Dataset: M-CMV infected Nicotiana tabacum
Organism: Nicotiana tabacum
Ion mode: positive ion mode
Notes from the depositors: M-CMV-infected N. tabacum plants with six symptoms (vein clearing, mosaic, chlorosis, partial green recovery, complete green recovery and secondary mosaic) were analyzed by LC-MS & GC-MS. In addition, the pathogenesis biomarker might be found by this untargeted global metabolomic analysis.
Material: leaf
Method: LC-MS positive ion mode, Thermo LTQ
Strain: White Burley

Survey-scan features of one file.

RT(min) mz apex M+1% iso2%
2.06 306.3 2.0e4 - -
2.07 189.1 5.5e4 - -
2.08 218.1 3.3e4 - -
2.09 140.1 1.7e4 - -
2.09 242.2 7.3e4 16 -
2.09 238.1 3.1e4 - -
2.09 261.1 2.9e4 28 -
2.09 341.1 2.3e4 34 -
2.09 310.1 1.6e4 - -
2.09 462.3 1.5e4 33 -
2.09 319.2 1.5e4 - -
2.10 234.1 5.7e4 - -
2.11 293.3 1.6e4 - -
2.12 295.9 6.4e4 23 -
2.12 385.2 5.6e4 - -
2.12 282.1 1.6e4 - -
2.14 250.2 7.2e4 - -
2.14 257.1 4.2e4 - -
2.14 201.0 2.6e4 - -
2.15 166.1 6.4e4 - -
2.15 251.3 4.3e4 - -
2.15 359.0 3.1e4 - -
2.15 332.3 3.0e4 - -
2.15 303.4 2.1e4 - -
2.15 227.1 2.0e4 - -
2.15 254.1 1.5e4 - -
2.15 364.3 1.3e4 - -
2.15 229.1 6.9e4 - -
2.15 212.1 4.3e4 - -
2.15 228.3 3.9e4 - -
2.15 295.2 3.0e4 - -
2.15 235.1 2.9e4 - -
2.15 230.1 2.7e4 - -
2.15 160.1 2.3e4 - -
2.15 92.1 2.2e4 - -
2.16 247.1 3.0e4 - -
2.16 284.0 1.4e4 - -
2.17 155.1 1.6e4 - -
2.17 180.1 6.6e4 - -
2.18 105.8 6.1e4 - -
2.18 208.1 3.6e4 - -
2.18 162.1 2.9e4 - -
2.18 147.1 2.2e4 - -
2.19 253.1 4.2e4 - -
2.19 306.2 2.8e4 - -
2.19 168.1 2.7e4 - -
2.19 352.2 1.5e4 - -
2.19 302.2 1.4e4 - -
2.19 121.0 1.4e4 - -
2.20 91.0 7.3e4 - -
2.20 119.0 2.0e4 - -
2.20 129.1 1.4e4 - -
2.20 354.3 2.1e4 - -
2.20 191.2 1.7e4 - -
2.20 351.4 1.3e4 - -
2.21 146.1 3.2e4 - -
2.22 177.1 3.3e4 - -
2.23 599.6 5.6e4 - -
2.23 206.1 4.5e4 - -
2.23 301.2 3.8e4 - -
2.23 526.7 2.0e4 - -
2.23 255.2 1.6e4 - -
2.23 152.1 7.0e4 - -
2.23 361.4 6.4e4 36 -
2.23 303.4 5.2e4 - -
2.23 322.5 4.4e4 - -
2.23 231.2 4.3e4 - -
2.23 250.2 3.0e4 - -
2.23 158.1 2.4e4 - -
2.23 330.2 2.3e4 26 -
2.23 483.3 2.0e4 36 -
2.23 157.1 2.0e4 - -
2.23 224.1 1.7e4 - -
2.23 323.7 1.7e4 - -
2.23 292.2 1.5e4 - -
2.23 353.2 1.4e4 - -
2.24 306.2 7.2e4 - -
2.24 307.2 4.3e4 - -
2.24 323.0 4.0e4 - -
2.24 386.4 2.2e4 - -
2.24 328.1 1.9e4 - -
2.24 223.1 1.7e4 - -
2.24 438.4 1.7e4 - -
2.25 388.1 5.0e4 22 21
2.25 392.3 4.9e4 - -
2.25 439.1 3.4e4 42 -
2.25 594.3 1.6e4 50 -
2.25 318.3 1.5e4 - -
2.25 309.4 1.5e4 - -
2.25 681.3 4.6e4 37 -
2.25 370.1 4.3e4 37 -
2.25 294.3 1.9e4 - -
2.25 355.1 1.4e4 - -
2.25 340.0 1.4e4 - -
2.25 519.3 1.3e4 55 -
2.26 488.0 5.7e4 - -
2.26 441.1 5.5e4 39 -
2.26 803.2 4.0e4 - -
2.26 890.3 3.9e4 - -
2.26 82.2 3.1e4 - -
2.26 848.2 2.2e4 - -
2.26 647.3 2.2e4 - -
2.26 518.2 2.1e4 - -
2.26 517.4 1.8e4 - -
2.26 372.1 1.5e4 - -
2.26 667.5 1.3e4 - -
2.26 395.3 2.2e4 43 -
2.26 440.3 2.0e4 - -
2.26 340.9 1.9e4 - -
2.26 275.3 1.6e4 - -
2.26 487.3 1.6e4 - -
2.26 325.1 1.3e4 - -
2.27 746.1 1.4e4 42 -
2.29 227.1 2.7e4 - -
2.29 385.3 1.8e4 - -
2.29 237.2 1.8e4 - -
2.29 276.2 1.6e4 - -
2.29 134.0 2.1e4 - -
2.29 289.2 1.9e4 - -
2.30 298.1 5.8e4 25 -
2.30 338.2 4.1e4 21 -
2.30 284.1 3.6e4 - -
2.30 342.1 2.5e4 - -
2.30 286.3 2.3e4 - -
2.30 267.2 2.3e4 - -
2.30 236.1 2.0e4 - -
2.30 103.1 1.3e4 - -
2.31 239.2 2.3e4 - -
2.31 351.4 1.9e4 - -
2.31 356.2 1.8e4 38 -
2.31 285.2 1.4e4 - -
2.31 261.2 4.0e4 - -
2.31 270.0 3.9e4 - -
2.31 310.2 2.0e4 - -
2.31 421.6 1.8e4 - -
2.31 121.0 1.3e4 - -
2.32 308.2 2.7e4 - -
2.33 264.0 1.6e4 - -
2.34 296.0 6.4e4 - -
2.34 208.1 2.9e4 - -
2.34 550.4 1.8e4 38 -
2.34 882.8 1.4e4 47 15
2.35 392.2 5.8e4 27 -
2.35 351.9 4.1e4 - -
2.35 386.3 3.7e4 - -
2.35 473.2 2.1e4 47 -
2.35 238.1 1.5e4 - -
2.36 342.2 6.1e4 24 -
2.36 599.5 4.5e4 25 6
2.36 408.1 3.0e4 - -
2.36 312.2 2.3e4 - -
2.36 347.3 1.8e4 - -
2.36 354.2 1.8e4 - -
2.36 349.4 1.7e4 - -
2.36 203.0 4.2e4 - -
2.36 390.6 1.6e4 - -
2.37 240.2 2.0e4 - -
2.37 242.2 1.7e4 - -
2.37 407.4 1.5e4 - -
2.37 245.2 1.4e4 - -
2.37 247.1 1.3e4 - -
2.38 295.6 5.1e4 - -
2.38 324.2 1.8e4 - -
2.38 252.2 1.7e4 - -
2.39 281.2 3.5e4 - -
2.39 117.0 2.8e4 - -
2.39 263.1 1.4e4 - -
2.39 314.4 1.3e4 - -
2.39 138.0 5.8e4 - -
2.39 322.2 2.9e4 - -
2.39 144.1 2.4e4 - -
2.39 253.2 2.0e4 - -
2.39 402.4 1.5e4 - -
2.40 403.4 1.9e4 25 -
2.40 282.2 1.4e4 - -
2.41 195.1 7.3e4 - -
2.41 502.0 2.1e4 46 -
2.41 223.1 1.4e4 - -
2.41 284.1 1.3e4 - -
2.41 353.1 2.3e4 - -
2.41 230.1 1.7e4 - -
2.41 340.4 1.4e4 - -
2.42 260.1 3.2e4 - -
2.42 340.1 3.0e4 - -
2.42 446.1 2.2e4 32 -
2.42 380.2 1.5e4 - -
2.43 265.2 1.9e4 - -
2.43 373.4 1.7e4 - -
2.43 82.3 1.4e4 - -
2.43 416.3 1.3e4 - -
2.44 296.0 5.6e4 - -
2.44 445.9 2.1e4 - -
2.44 441.9 4.8e4 - -
2.44 442.7 2.6e4 15 -
2.44 173.1 1.8e4 - -
2.45 374.0 4.1e4 25 -
2.45 292.2 2.8e4 - -
2.46 189.1 4.0e4 - -
2.46 172.1 2.7e4 - -
2.47 583.6 6.0e4 - -
2.47 294.3 2.9e4 - -
2.47 389.5 5.4e4 - -
2.47 376.4 2.0e4 - -
2.47 322.9 1.9e4 - -
2.47 297.0 1.9e4 - -
2.47 293.2 1.4e4 - -
2.48 584.3 2.8e4 24 -
2.49 292.4 5.4e4 - -
2.49 234.1 3.8e4 - -
2.49 85.0 3.5e4 - -
2.49 334.6 2.7e4 - -
2.49 272.2 2.6e4 - -
2.49 307.3 1.5e4 - -
2.49 350.3 1.4e4 - -
2.50 351.5 1.3e4 - -
2.51 262.2 6.3e4 25 -
2.51 333.3 3.7e4 - -
2.51 330.3 3.0e4 - -
2.52 496.4 3.9e4 - -
2.52 604.1 3.7e4 - -
2.52 497.5 2.6e4 23 11
2.52 92.2 2.6e4 - -
2.52 275.3 1.4e4 - -
2.52 392.0 4.8e4 27 16
2.52 276.0 3.1e4 - -
2.52 604.8 1.9e4 - -
2.52 416.5 1.4e4 - -
2.53 280.1 6.9e4 - -
2.53 356.1 2.6e4 - -
2.53 285.2 2.2e4 - -
2.53 226.2 2.2e4 - -
2.53 303.1 1.3e4 - -
2.53 492.2 1.3e4 - -
2.54 201.0 3.9e4 - -
2.54 305.2 3.5e4 - -
2.54 218.1 3.1e4 - -
2.54 314.2 2.8e4 - -
2.54 145.0 2.7e4 - -
2.54 165.0 2.4e4 - -
2.54 129.1 2.0e4 - -
2.54 86.2 2.0e4 - -
2.54 328.4 1.7e4 - -
2.54 405.3 1.6e4 - -
2.55 413.2 2.7e4 - -
2.55 294.2 1.6e4 - -
2.55 414.1 1.3e4 43 -
2.56 181.0 7.5e4 - -
2.56 268.1 2.0e4 - -
2.56 390.5 1.9e4 - -
2.56 235.1 1.6e4 - -
2.56 293.1 1.3e4 - -
2.57 230.1 2.3e4 - -
2.58 295.8 5.4e4 - -
2.58 231.2 1.5e4 - -
2.58 578.5 2.1e4 - -
2.58 125.0 1.4e4 - -
2.58 156.0 1.4e4 - -
2.59 84.0 6.5e4 - -
2.59 90.1 4.3e4 - -
2.59 296.1 3.9e4 - -
2.59 224.1 2.1e4 - -
2.59 263.2 2.0e4 - -
2.59 104.0 1.9e4 - -
2.59 637.6 1.9e4 - -
2.59 344.2 1.8e4 - -
2.59 266.2 1.5e4 - -
2.59 484.8 1.5e4 - -
2.59 126.1 1.3e4 - -
2.60 118.0 4.9e4 - -
2.60 258.2 2.3e4 - -
2.60 178.1 1.6e4 - -
2.60 334.3 1.4e4 - -
2.61 252.0 4.5e4 25 -
2.61 334.9 1.5e4 - -
2.61 219.1 5.9e4 - -
2.61 213.2 3.4e4 - -
2.61 179.1 3.2e4 - -
2.61 215.0 3.1e4 - -
2.61 251.1 2.7e4 - -
2.61 229.1 2.2e4 - -
2.61 250.2 1.8e4 - -
2.61 331.1 1.6e4 - -
2.61 257.1 1.5e4 - -
2.61 298.2 1.3e4 - -
2.62 227.2 4.3e4 - -
2.62 143.1 2.1e4 - -
2.62 228.2 1.8e4 - -
2.62 471.3 1.5e4 - -
2.62 583.3 1.3e4 - -
2.63 225.2 3.2e4 - -
2.63 288.2 2.6e4 - -
2.63 289.2 2.4e4 - -
2.63 140.0 1.7e4 - -
2.63 403.4 5.4e4 - -
2.63 221.2 4.7e4 - -
2.63 306.3 2.6e4 - -
2.63 450.2 2.4e4 - -
2.63 299.2 2.0e4 - -
2.63 456.3 1.8e4 41 -
2.63 545.2 1.4e4 - -
2.63 339.3 1.4e4 - -
2.63 248.2 1.3e4 - -
2.64 337.9 5.9e4 - -
2.64 300.0 4.9e4 - -
2.64 401.0 4.5e4 - -
2.64 335.7 3.8e4 - -
2.64 265.2 3.3e4 - -
2.64 436.9 2.9e4 45 -
2.64 428.3 2.4e4 34 -
2.64 559.2 2.1e4 - -
2.64 421.2 2.1e4 - -
2.64 365.3 1.8e4 - -
2.64 412.1 1.6e4 - -
2.64 584.2 1.3e4 61 -
2.65 220.1 5.0e4 - -
2.65 406.2 4.0e4 - -
2.65 427.1 3.4e4 - -
2.65 436.2 3.1e4 - -
2.65 354.3 2.6e4 - -
2.65 374.3 2.5e4 - -
2.65 357.2 2.3e4 - -
2.65 237.2 2.2e4 - -
2.65 241.9 1.9e4 - -
2.65 365.9 1.8e4 - -
2.65 259.2 1.8e4 - -
2.65 579.3 1.7e4 - -
2.65 351.2 1.4e4 - -
2.65 575.0 7.2e4 28 -
2.65 352.0 6.8e4 - -
2.65 439.2 5.9e4 - -
2.65 574.0 5.6e4 - -
2.65 434.1 5.1e4 - -
2.65 590.1 4.1e4 - -
2.65 373.5 3.8e4 - -
2.65 573.0 2.9e4 - -
2.65 725.4 2.3e4 - -
2.65 437.6 2.3e4 - -
2.65 577.2 2.3e4 - -
2.65 560.1 1.9e4 - -
2.65 422.2 1.9e4 - -
2.65 433.3 1.4e4 - -
2.65 442.9 1.4e4 - -
2.65 536.2 1.4e4 40 -
2.65 320.5 1.4e4 - -
2.65 440.7 1.3e4 - -
2.66 216.2 5.1e4 - -
2.66 458.3 2.2e4 - -
2.66 589.1 2.1e4 - -
2.66 382.8 2.1e4 - -
2.66 346.8 1.9e4 - -
2.66 315.8 1.8e4 - -
2.66 621.4 1.8e4 - -
2.66 727.3 1.5e4 - -
2.66 616.4 1.4e4 - -
2.66 614.2 1.3e4 - -
2.66 487.3 1.3e4 - -
2.66 598.2 1.3e4 - -
2.67 609.1 3.9e4 63 -
2.67 611.2 3.0e4 43 -
2.67 82.3 2.7e4 - -
2.67 423.3 2.5e4 - -
2.67 456.0 2.5e4 - -
2.67 599.1 2.0e4 - -
2.67 605.0 1.9e4 - -
2.67 319.1 1.8e4 - -
2.67 467.8 1.7e4 - -
2.67 689.2 1.5e4 - -
2.67 773.9 1.3e4 - -
2.67 600.1 1.3e4 - -
2.67 367.0 7.2e4 - -
2.67 206.2 6.6e4 - -
2.67 384.2 5.5e4 - -
2.67 453.6 3.7e4 - -
2.67 628.2 3.5e4 35 -
2.67 217.0 3.4e4 - -
2.67 413.2 3.0e4 - -
2.67 595.3 2.4e4 - -
2.67 643.5 2.0e4 - -
2.67 597.8 1.7e4 - -
2.67 320.0 1.5e4 - -
2.67 613.2 1.3e4 - -
2.67 641.9 1.3e4 - -
2.68 493.5 7.3e4 24 18
2.68 183.2 4.2e4 - -
2.68 316.1 3.8e4 - -
2.68 302.2 3.0e4 - -
2.68 389.3 2.3e4 - -
2.68 452.4 2.0e4 - -
2.68 501.5 2.0e4 - -
2.68 366.6 2.0e4 - -
2.68 243.5 1.5e4 - -
2.68 375.2 1.5e4 - -
2.69 150.1 5.8e4 - -
2.69 363.3 5.2e4 - -
2.69 483.9 2.9e4 - -
2.69 266.2 2.2e4 - -
2.69 405.4 1.5e4 - -
2.69 271.1 1.4e4 - -
2.70 191.1 5.8e4 - -
2.70 162.2 2.4e4 - -
